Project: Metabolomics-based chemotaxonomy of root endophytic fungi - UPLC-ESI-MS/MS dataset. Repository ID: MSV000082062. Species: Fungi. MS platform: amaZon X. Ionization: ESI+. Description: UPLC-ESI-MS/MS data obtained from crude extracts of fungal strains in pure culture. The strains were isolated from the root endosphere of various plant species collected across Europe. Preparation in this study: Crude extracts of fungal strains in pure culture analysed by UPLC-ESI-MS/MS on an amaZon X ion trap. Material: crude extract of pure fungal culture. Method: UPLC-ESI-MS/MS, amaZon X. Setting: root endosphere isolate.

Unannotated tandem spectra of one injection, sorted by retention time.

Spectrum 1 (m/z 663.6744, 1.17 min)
peaks = {334.0870: 29, 335.9915: 32, 363.9278: 59, 367.2729: 26, 395.7522: 61, 405.7094: 56, 436.8167: 48, 437.6868: 27, 437.9937: 27, 439.6893: 25, 439.8552: 29, 463.8662: 27, 494.0512: 35, 494.7190: 30, 495.1398: 278, 496.1926: 98, 533.3981: 23, 550.0095: 26, 551.2090: 922, 552.2307: 356, 553.4592: 40, 559.8345: 23, 563.8986: 23, 577.8665: 48, 590.5858: 64, 602.0843: 25, 607.2821: 999, 607.7264: 79, 608.2695: 285, 612.0165: 29, 616.5206: 27, 620.0229: 32, 629.2982: 23, 629.9648: 30, 630.9318: 35, 643.2725: 64}

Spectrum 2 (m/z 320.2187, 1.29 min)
peaks = {159.9581: 41, 161.8973: 74, 163.0202: 31, 189.9563: 225, 229.8344: 112, 259.8970: 206, 269.9900: 113, 271.9711: 199, 272.9904: 106, 288.9010: 82, 289.9601: 999, 291.0045: 58, 298.7717: 65, 300.1469: 141, 301.9946: 524, 302.7399: 49, 303.0643: 12}

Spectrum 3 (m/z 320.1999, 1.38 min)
peaks = {119.0124: 91, 159.8913: 25, 160.9331: 127, 161.9555: 306, 179.9904: 75, 181.8968: 240, 214.0218: 37, 233.0512: 42, 253.8967: 56, 257.8636: 28, 273.0792: 15, 283.0528: 127, 285.7716: 69, 289.9733: 999, 290.9676: 154, 300.1044: 153, 300.9892: 40, 301.9492: 193}

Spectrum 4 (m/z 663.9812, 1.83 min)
peaks = {308.0150: 50, 319.8966: 34, 379.7411: 34, 438.5241: 44, 451.9277: 64, 453.6801: 50, 462.4577: 36, 469.7286: 38, 472.2433: 45, 492.5549: 53, 495.0943: 168, 496.1212: 190, 527.7095: 51, 547.0223: 33, 549.2095: 42, 551.2029: 638, 552.2598: 330, 554.5858: 34, 557.9288: 48, 559.2095: 36, 601.3449: 47, 607.2993: 999, 607.7159: 69, 608.3738: 207, 609.1478: 41, 612.9612: 35, 616.8656: 38, 631.4292: 75, 631.8616: 80, 632.7371: 40, 643.9942: 77, 644.9380: 35, 645.1571: 32, 645.9952: 39, 653.2095: 54, 662.1483: 40}

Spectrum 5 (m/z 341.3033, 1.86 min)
peaks = {109.0020: 298, 123.1416: 78, 149.0207: 280, 152.0843: 278, 158.1035: 28, 192.8960: 154, 254.7722: 199, 267.2263: 771, 275.8339: 319, 282.8663: 254, 285.0518: 128, 286.1152: 238, 292.8967: 399, 310.0832: 192, 312.9592: 311, 314.0796: 64, 321.9594: 217, 337.2380: 47, 339.3088: 999}

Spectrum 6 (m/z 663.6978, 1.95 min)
peaks = {321.0846: 31, 333.3675: 65, 366.1469: 32, 406.3349: 30, 416.0260: 40, 420.9294: 33, 422.7721: 52, 427.9905: 28, 487.8176: 33, 495.0614: 429, 495.9297: 49, 496.1991: 110, 503.9603: 39, 542.2137: 55, 544.9592: 33, 551.1968: 749, 552.1570: 507, 552.4204: 60, 552.9279: 37, 559.1158: 48, 560.9163: 39, 574.6470: 35, 590.8365: 39, 600.0923: 84, 602.9015: 42, 607.3265: 999, 608.2946: 115, 608.4949: 111, 617.4304: 44, 625.9990: 29, 633.8882: 47, 634.1541: 37, 645.0135: 109, 646.0012: 28, 654.4617: 31, 655.7407: 43}

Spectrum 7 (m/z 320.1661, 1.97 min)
peaks = {157.0815: 38, 161.0530: 175, 161.9121: 511, 163.9613: 158, 189.8975: 125, 219.0527: 136, 257.9279: 62, 275.8651: 97, 278.9595: 191, 289.9744: 999, 290.8656: 81, 297.6777: 92, 300.2357: 25, 301.8998: 79, 302.0553: 19}

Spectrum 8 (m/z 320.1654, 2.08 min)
peaks = {115.1159: 98, 161.9057: 381, 189.9770: 266, 192.0522: 37, 212.8970: 73, 273.9287: 83, 286.9585: 48, 290.0097: 999, 290.9909: 106, 298.9317: 160, 299.7723: 154, 300.1215: 72, 300.9885: 34, 302.0527: 81, 302.6780: 98, 303.0850: 115}

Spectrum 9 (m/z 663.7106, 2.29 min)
peaks = {239.8654: 47, 277.7405: 66, 364.9903: 31, 413.8653: 32, 423.9594: 44, 425.8574: 54, 434.8987: 46, 469.8971: 60, 493.8351: 43, 495.0656: 278, 496.1762: 190, 496.7094: 63, 518.5225: 67, 531.9279: 46, 541.3967: 73, 550.7240: 84, 551.1831: 749, 551.3712: 171, 551.8693: 52, 552.2055: 275, 555.1891: 49, 569.8971: 41, 583.2992: 45, 594.9904: 32, 598.2721: 55, 607.3032: 999, 607.5651: 61, 608.3281: 372, 619.5849: 31, 622.0844: 41, 632.1154: 35, 644.2728: 73, 646.9083: 37, 648.4591: 37, 648.7142: 49, 656.1157: 45}

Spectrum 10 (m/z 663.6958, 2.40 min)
peaks = {320.0717: 58, 327.7718: 50, 333.9153: 40, 394.9904: 66, 396.8041: 51, 425.8842: 80, 429.8657: 50, 441.8655: 73, 460.7779: 68, 495.1466: 247, 496.0714: 105, 503.8764: 71, 505.1160: 72, 522.8971: 72, 531.4904: 90, 532.7529: 54, 541.8027: 40, 549.1475: 51, 551.1918: 999, 552.2636: 286, 552.9967: 38, 553.2159: 39, 553.7719: 128, 575.7721: 53, 576.8654: 50, 598.4092: 112, 603.1158: 44, 607.3518: 758, 607.7973: 74, 608.3007: 320, 611.9906: 59, 617.0463: 78, 617.9633: 38, 627.6156: 45, 633.9295: 64, 642.9592: 73}

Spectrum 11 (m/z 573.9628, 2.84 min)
peaks = {274.8046: 273, 275.8995: 532, 277.9862: 307, 319.9667: 347, 320.1483: 274, 320.9901: 359, 323.0882: 365, 338.0022: 348, 344.8737: 312, 349.9280: 392, 384.1468: 382, 391.0842: 386, 412.7721: 324, 415.7684: 560, 437.0860: 290, 443.8794: 989, 444.8782: 910, 445.7721: 342, 453.1154: 339, 455.1168: 371, 466.8570: 282, 478.8343: 331, 497.9962: 303, 499.0863: 389, 540.8920: 999, 541.8356: 314, 543.9279: 427, 545.3764: 519, 545.8395: 516, 549.3351: 948, 551.4906: 276, 553.8993: 318, 554.9225: 392, 555.2134: 486, 556.1562: 257, 556.8533: 586}

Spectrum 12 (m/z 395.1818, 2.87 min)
peaks = {128.0759: 138, 188.8920: 53, 190.0863: 347, 191.0220: 330, 201.0215: 228, 208.8286: 42, 211.8654: 358, 251.0530: 222, 264.1457: 109, 276.8339: 99, 282.0856: 186, 282.7086: 109, 290.0528: 349, 294.8023: 228, 297.7292: 22, 303.7404: 402, 308.9546: 45, 318.8655: 364, 328.7090: 304, 331.9210: 294, 345.7050: 46, 350.0842: 132, 361.7844: 253, 363.7883: 632, 364.0190: 483, 365.8646: 145, 371.8657: 671, 374.0562: 262, 374.8916: 999, 376.8653: 175, 377.8435: 901, 379.0533: 265, 381.9903: 202, 393.4067: 326}

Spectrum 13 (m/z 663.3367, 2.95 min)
peaks = {331.9590: 82, 359.9287: 60, 364.7105: 65, 368.0218: 72, 426.8670: 62, 447.7097: 61, 449.9841: 97, 453.8082: 78, 480.7639: 77, 491.9892: 67, 492.8344: 87, 495.1372: 745, 496.1019: 335, 496.3639: 72, 503.6782: 110, 523.9907: 93, 526.0532: 80, 551.2262: 999, 552.1851: 354, 584.8342: 106, 599.9723: 167, 602.0532: 69, 606.0221: 65, 607.3209: 825, 608.2299: 96, 608.4380: 59, 615.0194: 86, 617.8410: 61, 629.6943: 75, 631.8880: 87, 633.0650: 62, 643.0729: 155, 643.8971: 154, 644.0397: 88, 644.9034: 213, 646.0236: 155}

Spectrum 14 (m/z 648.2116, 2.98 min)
peaks = {334.8020: 638, 364.8223: 404, 377.9289: 295, 384.1482: 294, 390.9264: 338, 391.6544: 415, 391.8350: 515, 394.8969: 307, 409.9160: 500, 413.8029: 237, 420.8202: 327, 421.8710: 291, 463.2094: 227, 496.0843: 430, 521.8862: 260, 536.9086: 388, 538.9677: 263, 549.5206: 284, 572.1821: 405, 582.2405: 347, 585.8633: 405, 596.8719: 225, 597.9853: 497, 598.9642: 351, 600.0589: 266, 602.9908: 226, 603.8898: 275, 607.9747: 248, 608.1825: 336, 613.9131: 707, 617.8964: 266, 620.0223: 221, 628.3369: 221, 629.0367: 695, 630.1171: 845, 630.7196: 999}

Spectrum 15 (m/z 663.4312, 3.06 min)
peaks = {256.8654: 40, 302.8657: 51, 378.7938: 55, 381.8860: 56, 396.8974: 43, 406.8510: 57, 449.7180: 51, 452.7718: 84, 473.0362: 74, 495.1963: 195, 495.9670: 56, 525.3657: 40, 530.2410: 47, 531.1877: 55, 533.8606: 58, 536.8969: 60, 543.0254: 44, 545.8971: 44, 551.1894: 971, 551.5225: 74, 552.2227: 423, 558.8342: 54, 565.0233: 88, 584.6155: 43, 598.7097: 50, 598.9182: 67, 607.3123: 999, 608.0154: 42, 608.2935: 170, 608.5065: 54, 613.0240: 107, 615.9910: 85, 631.7463: 54, 643.0142: 46, 643.9018: 68, 645.8053: 47}

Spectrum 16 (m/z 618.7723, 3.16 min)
peaks = {319.9679: 999, 320.9610: 244, 322.0097: 117, 333.9907: 93, 414.8356: 126, 427.7887: 338, 428.8535: 213, 429.8118: 120, 467.6628: 196, 484.8547: 114, 491.9606: 107, 500.9281: 112, 507.9448: 133, 510.0070: 444, 524.9854: 89, 534.8655: 95, 537.0635: 105, 539.9449: 100, 550.0442: 141, 553.9937: 384, 556.0299: 279, 557.0259: 101, 559.0219: 149, 567.9363: 219, 568.1852: 117, 572.9399: 96, 582.0027: 214, 583.0229: 152, 584.7886: 132, 586.0101: 413, 587.0051: 204, 587.2023: 112, 588.1288: 114, 598.8386: 121, 599.8429: 101, 601.7960: 147}

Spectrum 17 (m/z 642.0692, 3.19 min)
peaks = {212.0529: 568, 228.8163: 351, 325.7942: 341, 331.0220: 350, 331.9283: 450, 332.9580: 584, 341.8578: 424, 343.8689: 494, 347.3970: 999, 386.8203: 346, 396.8968: 361, 422.8040: 485, 426.6790: 651, 453.8032: 377, 454.1512: 363, 502.8856: 532, 518.9600: 338, 534.6788: 312, 536.9278: 344, 551.0219: 311, 564.9285: 312, 569.3029: 400, 583.8607: 420, 596.2131: 386, 597.9282: 413, 605.1594: 748, 606.8904: 487, 608.0515: 640, 609.1346: 788, 609.4951: 446, 611.0684: 790, 616.1778: 325, 621.7999: 360, 622.1748: 546, 622.8983: 429, 625.2054: 582}

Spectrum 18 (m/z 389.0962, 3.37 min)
peaks = {149.1629: 41, 152.9931: 135, 178.9837: 45, 204.9042: 41, 236.9595: 999, 237.9030: 217, 252.8967: 32, 267.9341: 183, 268.9044: 202, 269.8108: 60, 269.9945: 55, 270.8967: 58, 284.9344: 76, 285.9128: 58, 286.9348: 68, 293.9235: 204, 310.9572: 710, 311.9410: 551, 312.8776: 94, 326.9812: 38, 328.9257: 643, 329.3497: 30, 329.8698: 58, 339.8347: 39, 343.0889: 85, 344.0237: 83, 344.9279: 43, 356.9700: 404, 357.8526: 819, 358.8957: 212, 359.9596: 39, 369.0696: 32, 369.9991: 52, 371.0761: 136, 371.9112: 263, 372.9000: 72}

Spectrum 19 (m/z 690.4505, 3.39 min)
peaks = {278.8657: 80, 422.9114: 36, 438.9171: 58, 439.8723: 23, 440.8602: 27, 466.8178: 28, 481.8923: 68, 482.9230: 79, 483.8644: 120, 484.8369: 53, 485.0685: 60, 485.9298: 18, 502.0585: 30, 502.4431: 35, 502.8815: 20, 503.2983: 22, 504.9894: 23, 507.7653: 40, 509.5858: 19, 553.0198: 22, 601.1588: 20, 602.1554: 21, 603.0823: 108, 628.0201: 48, 628.9911: 52, 643.5471: 29, 643.9855: 101, 644.9864: 94, 647.0028: 64, 656.9022: 18, 669.8610: 85, 670.0823: 70, 670.6006: 31, 671.0703: 109, 671.9708: 999, 672.9968: 367}

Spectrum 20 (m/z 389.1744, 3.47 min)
peaks = {144.0197: 70, 153.0965: 112, 165.8966: 74, 190.8345: 70, 194.0532: 140, 236.8955: 743, 265.8965: 117, 269.9231: 190, 293.8651: 163, 294.9276: 120, 311.0187: 255, 311.2114: 87, 311.8521: 494, 312.1893: 137, 319.8973: 200, 321.8965: 103, 326.9967: 149, 328.9399: 184, 329.9725: 238, 342.8899: 108, 343.3342: 296, 344.8653: 122, 345.9685: 118, 346.8350: 150, 350.9906: 320, 354.8637: 120, 356.9084: 518, 357.8515: 999, 363.8407: 171, 368.8031: 176, 370.0374: 163, 370.9211: 860, 371.9449: 160, 373.0218: 247, 383.9909: 88, 384.6780: 237}

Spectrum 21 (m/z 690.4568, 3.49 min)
peaks = {278.8201: 28, 380.0561: 16, 410.8954: 15, 439.8551: 27, 468.8053: 16, 481.7638: 31, 482.0558: 15, 482.8928: 56, 483.5100: 16, 483.8227: 105, 485.0091: 31, 485.8698: 23, 501.8701: 44, 502.4252: 26, 503.5831: 23, 504.3130: 21, 505.2458: 22, 506.4503: 17, 507.7988: 16, 512.9095: 17, 536.9895: 41, 599.9099: 16, 628.0612: 37, 643.9859: 45, 644.9600: 44, 645.1230: 16, 645.8935: 21, 656.9662: 22, 669.7765: 44, 669.9888: 106, 670.4835: 17, 670.7095: 18, 670.9328: 30, 671.3335: 29, 671.9595: 999, 672.9929: 250}

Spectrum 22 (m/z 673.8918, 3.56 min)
peaks = {337.9716: 90, 344.8397: 123, 346.9523: 82, 373.8952: 98, 422.8554: 237, 423.8793: 268, 424.7936: 122, 440.8667: 81, 448.9282: 114, 450.0899: 78, 452.8790: 81, 459.9504: 78, 465.9072: 221, 466.9746: 431, 467.9255: 999, 468.8980: 138, 486.0308: 93, 487.8602: 122, 494.9908: 85, 517.9628: 84, 570.9594: 98, 600.9149: 131, 602.1604: 120, 627.1083: 93, 628.9383: 580, 629.9858: 167, 640.0104: 635, 640.9584: 123, 643.0029: 161, 643.9982: 293, 644.7151: 88, 653.7676: 83, 654.0502: 156, 654.9888: 158, 656.0361: 324, 657.0472: 265}

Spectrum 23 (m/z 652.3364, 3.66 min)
peaks = {227.0112: 57, 243.9858: 946, 245.0393: 82, 290.9593: 24, 311.9594: 29, 352.8886: 26, 358.8734: 30, 360.9161: 33, 380.9367: 43, 381.0991: 33, 384.8804: 25, 409.1101: 136, 409.9874: 34, 440.0214: 999, 441.0919: 116, 442.8312: 46, 444.8240: 194, 446.4905: 25, 446.8141: 28, 465.0257: 23, 478.0888: 31, 496.7093: 29, 506.1752: 28, 516.9291: 28, 528.7689: 22, 529.8577: 25, 592.0378: 25, 603.9443: 23, 607.0576: 25, 607.8658: 24, 618.9788: 45, 622.0435: 36, 632.0471: 44, 633.0750: 28, 634.0074: 119, 635.1357: 38}

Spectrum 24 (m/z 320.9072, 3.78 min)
peaks = {160.8643: 40, 162.0153: 86, 162.9886: 38, 172.9898: 59, 174.0215: 75, 177.9570: 40, 189.8659: 138, 191.0826: 39, 203.1218: 36, 220.0532: 176, 228.9310: 74, 229.8936: 22, 249.0845: 145, 273.9861: 133, 274.8654: 66, 275.8735: 113, 277.2855: 49, 282.9272: 54, 286.9282: 107, 289.9762: 999, 290.3080: 197, 290.9584: 335, 292.1153: 83, 301.1773: 39, 301.9010: 123, 302.0747: 205, 303.8514: 153, 304.0137: 111, 306.8016: 104}

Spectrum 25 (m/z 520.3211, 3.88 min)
peaks = {190.9831: 207, 209.0217: 101, 253.9536: 246, 282.8345: 97, 283.0655: 149, 283.9994: 105, 308.7288: 141, 309.8861: 143, 310.7442: 148, 311.7980: 103, 325.6823: 96, 329.3068: 100, 330.8444: 97, 331.2949: 193, 331.6686: 91, 332.0137: 136, 334.9317: 99, 339.8894: 116, 389.8585: 98, 443.8875: 256, 444.8861: 99, 445.8714: 110, 446.8246: 124, 457.8530: 159, 471.8758: 198, 472.7766: 178, 474.9141: 137, 486.0633: 123, 488.9188: 127, 489.8162: 112, 496.8459: 148, 499.8895: 373, 500.9274: 763, 501.8947: 324, 503.0896: 999, 504.1460: 232}

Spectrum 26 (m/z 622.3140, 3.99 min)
peaks = {452.8615: 29, 471.8447: 28, 477.8882: 29, 478.8804: 19, 489.8632: 40, 509.8913: 64, 510.8786: 39, 522.9000: 53, 553.9045: 71, 554.6183: 16, 554.9174: 141, 572.9883: 16, 576.0500: 17, 583.9323: 50, 584.6837: 18, 585.0474: 18, 585.9449: 999, 586.6504: 52, 586.9504: 284, 602.0015: 52, 603.0715: 23, 603.3553: 16, 603.9496: 244, 604.2332: 29, 604.8060: 85, 605.0216: 37, 605.2557: 43, 605.4528: 23, 605.7704: 42, 605.9882: 19, 606.2933: 22, 607.0045: 30, 607.5795: 22, 607.8871: 21, 608.8405: 18, 609.7266: 23}

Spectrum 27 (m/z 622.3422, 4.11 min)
peaks = {421.9938: 15, 452.8764: 24, 453.8752: 26, 471.9082: 27, 478.8545: 27, 489.8318: 15, 509.8986: 45, 510.9424: 29, 522.9058: 113, 541.9484: 16, 553.0048: 31, 553.9139: 77, 554.9286: 243, 573.7085: 16, 574.1760: 16, 583.9904: 74, 584.9221: 36, 585.9551: 999, 586.5301: 32, 586.9279: 263, 602.1271: 35, 603.0867: 32, 603.6194: 26, 603.9661: 241, 604.0997: 35, 604.5364: 75, 605.0150: 97, 605.2238: 40, 605.4233: 25, 605.9012: 37, 606.1819: 35, 606.4569: 37, 606.7558: 17, 607.3864: 13, 608.6128: 19, 609.6814: 14}

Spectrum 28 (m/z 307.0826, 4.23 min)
peaks = {249.8032: 12, 256.8643: 952, 257.8938: 135, 273.8032: 11, 274.8101: 11, 286.9731: 14, 288.9128: 999, 289.9248: 167}

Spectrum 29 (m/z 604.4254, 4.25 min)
peaks = {256.9149: 33, 306.0218: 14, 306.9023: 98, 307.9401: 16, 318.8969: 20, 320.0217: 19, 320.9800: 999, 332.7718: 12, 452.8190: 38, 453.8312: 14, 477.8404: 13, 478.8122: 24, 496.9239: 18, 497.8383: 20, 498.9895: 12, 509.8520: 89, 510.8978: 30, 522.8301: 55, 522.9937: 15, 540.8597: 17, 553.0511: 13, 553.8907: 60, 554.9445: 177, 555.4207: 14, 571.0107: 33, 572.0301: 14, 573.0034: 23, 573.7907: 16, 575.2872: 15, 575.5531: 28, 583.3356: 13, 583.9926: 75, 585.1271: 46, 585.9444: 638, 586.5804: 26, 587.0454: 398}

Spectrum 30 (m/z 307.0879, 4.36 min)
peaks = {179.9555: 17, 188.9573: 11, 200.9111: 34, 206.8344: 14, 214.9586: 11, 222.0506: 16, 232.9180: 12, 244.8031: 14, 248.9591: 82, 256.8689: 758, 257.9218: 86, 258.9463: 24, 260.8820: 12, 273.8336: 59, 274.8861: 237, 275.8607: 18, 287.9659: 56, 288.1000: 24, 288.3477: 11, 288.9245: 999, 289.8757: 88, 297.2092: 14}

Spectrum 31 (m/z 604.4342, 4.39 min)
peaks = {256.9701: 109, 288.9166: 63, 306.9321: 485, 320.0370: 170, 320.9638: 847, 352.9982: 85, 397.9407: 81, 431.7805: 67, 470.9897: 70, 477.8645: 104, 481.8228: 74, 495.8465: 147, 496.8354: 90, 497.9228: 653, 498.8935: 160, 509.8794: 91, 515.9001: 68, 518.3571: 84, 522.8828: 106, 536.2415: 77, 540.8760: 122, 553.9640: 139, 554.8946: 282, 559.0444: 71, 569.0402: 233, 569.9442: 88, 570.9274: 151, 571.9188: 487, 573.0585: 484, 574.2086: 104, 575.6954: 82, 583.9051: 337, 584.1057: 95, 584.9591: 318, 585.9471: 999, 587.0101: 430}

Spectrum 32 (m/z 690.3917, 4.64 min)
peaks = {234.9066: 30, 278.8506: 97, 384.8420: 16, 440.0002: 19, 451.8716: 13, 455.8735: 22, 482.9118: 35, 483.8313: 153, 484.9356: 83, 501.8549: 23, 502.2733: 21, 502.8441: 24, 503.9176: 36, 504.3729: 19, 504.5452: 19, 504.8639: 17, 505.0494: 22, 506.0081: 16, 507.1461: 19, 538.0900: 16, 628.0497: 55, 628.9901: 16, 641.9610: 13, 643.9792: 83, 644.7023: 18, 644.9969: 50, 652.8419: 16, 656.9708: 18, 668.6165: 13, 669.8767: 72, 670.1071: 32, 670.6492: 18, 671.0489: 32, 671.9758: 999, 672.3976: 14, 672.9393: 248}

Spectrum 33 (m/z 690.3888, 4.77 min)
peaks = {350.8800: 150, 358.9037: 169, 369.9836: 252, 390.9517: 290, 410.8652: 206, 426.8309: 167, 439.6927: 245, 451.9159: 168, 465.8583: 147, 481.7821: 198, 483.8684: 190, 484.9219: 329, 503.8690: 179, 510.9495: 169, 553.2419: 180, 601.9280: 166, 616.1904: 224, 625.2719: 157, 627.1057: 235, 641.7025: 151, 644.0224: 402, 647.0710: 147, 650.8353: 212, 654.1296: 201, 656.0613: 272, 657.0081: 402, 658.0267: 146, 659.1207: 163, 670.2283: 359, 671.0540: 724, 671.3522: 302, 671.8636: 999, 672.0647: 590, 672.2821: 188, 672.9059: 502, 673.2449: 246}

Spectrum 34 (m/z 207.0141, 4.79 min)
peaks = {108.0528: 861, 163.0211: 417, 176.9412: 999, 188.8125: 42}

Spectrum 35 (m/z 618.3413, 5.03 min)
peaks = {320.8985: 20, 411.8464: 13, 421.7950: 24, 452.8552: 53, 453.8213: 42, 465.8826: 20, 477.8398: 35, 478.8557: 21, 497.9157: 30, 509.8667: 120, 510.9004: 57, 522.8843: 47, 541.9441: 31, 542.8604: 13, 549.5539: 14, 553.0729: 19, 553.9126: 99, 554.9178: 201, 573.3846: 15, 573.8052: 14, 575.7535: 14, 583.9509: 80, 584.9048: 12, 585.1283: 29, 585.3629: 14, 585.9437: 999, 586.5050: 13, 586.9288: 211, 604.6410: 19, 605.1091: 31, 605.3977: 38, 605.6499: 24, 606.0145: 42, 606.5052: 54, 607.2049: 26, 607.6881: 14}

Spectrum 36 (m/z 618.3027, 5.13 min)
peaks = {288.9721: 13, 320.9495: 41, 452.8772: 70, 453.9480: 33, 465.9259: 23, 477.9109: 39, 497.9378: 48, 498.9193: 34, 509.8897: 103, 510.6137: 13, 510.9075: 70, 522.8918: 34, 541.9449: 16, 542.9044: 13, 553.2367: 14, 553.9275: 66, 554.9560: 142, 556.0083: 14, 568.9567: 96, 573.1367: 13, 584.0103: 100, 584.9502: 43, 585.9595: 999, 586.9090: 254, 588.6953: 14, 603.8547: 19, 604.4012: 23, 604.8938: 35, 605.3329: 31, 605.7612: 21, 606.0898: 17, 606.7565: 15, 607.2422: 15, 607.6573: 21, 608.2368: 21, 609.0798: 17}

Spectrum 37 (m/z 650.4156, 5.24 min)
peaks = {452.9261: 54, 496.8375: 39, 497.9292: 25, 509.9283: 36, 510.9561: 34, 522.8551: 48, 541.9490: 18, 553.9510: 56, 554.9276: 130, 568.9829: 79, 583.9489: 44, 585.3130: 38, 585.9700: 999, 586.4922: 19, 586.9507: 329, 598.0421: 30, 600.0189: 136, 600.9756: 53, 604.9028: 54, 605.3740: 51, 605.5728: 20, 605.8457: 50, 606.3730: 60, 606.9200: 61, 607.2031: 52, 607.5182: 19, 607.6870: 23, 607.9741: 19, 614.0408: 19, 615.9892: 48, 616.9587: 19, 618.0132: 284, 618.6703: 54, 618.9932: 115, 632.0019: 134, 632.9553: 23}

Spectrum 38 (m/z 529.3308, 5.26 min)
peaks = {188.9630: 399, 189.9866: 34, 216.9550: 55, 217.9637: 12, 248.9217: 999, 249.9296: 72, 280.9830: 17, 312.8847: 70, 313.9348: 15, 320.6797: 12, 344.9189: 183, 345.8559: 16, 376.6907: 11, 376.9159: 19, 465.0221: 12, 465.5609: 12, 496.1474: 11, 498.8446: 11, 500.7721: 12}

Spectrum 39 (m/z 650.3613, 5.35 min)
peaks = {370.9404: 51, 452.9394: 59, 496.9592: 46, 553.8256: 50, 554.8942: 61, 567.8922: 62, 568.9712: 127, 584.0001: 45, 585.9490: 999, 586.9449: 274, 599.9801: 342, 600.9636: 174, 604.1852: 60, 604.9683: 48, 605.7853: 89, 606.1106: 79, 606.6588: 34, 606.9478: 106, 607.6235: 43, 609.4168: 35, 610.0697: 39, 613.6340: 34, 613.9861: 64, 615.0496: 101, 615.9777: 117, 616.9714: 54, 617.9984: 755, 618.3850: 65, 618.9697: 148, 620.6258: 44, 621.2020: 33, 625.4753: 43, 629.9936: 42, 631.0404: 61, 631.9689: 489, 632.9724: 38}

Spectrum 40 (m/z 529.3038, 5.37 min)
peaks = {170.9251: 28, 188.9962: 333, 189.9842: 55, 206.9333: 16, 216.9260: 48, 248.9431: 999, 249.9386: 86, 260.9281: 12, 261.8968: 14, 280.9322: 34, 292.8324: 32, 293.7825: 12, 302.8922: 22, 304.8332: 18, 312.9005: 53, 313.9292: 21, 320.9305: 18, 344.8796: 183, 345.9295: 20, 376.9235: 28, 377.9070: 12, 396.1169: 12, 401.8988: 13, 415.0133: 19, 469.9243: 19, 481.9612: 12, 483.9403: 15, 484.7144: 13, 485.8957: 19, 495.0720: 15, 498.2129: 12, 498.8709: 40, 508.8376: 24, 509.0667: 13, 510.9955: 22, 512.5532: 12}
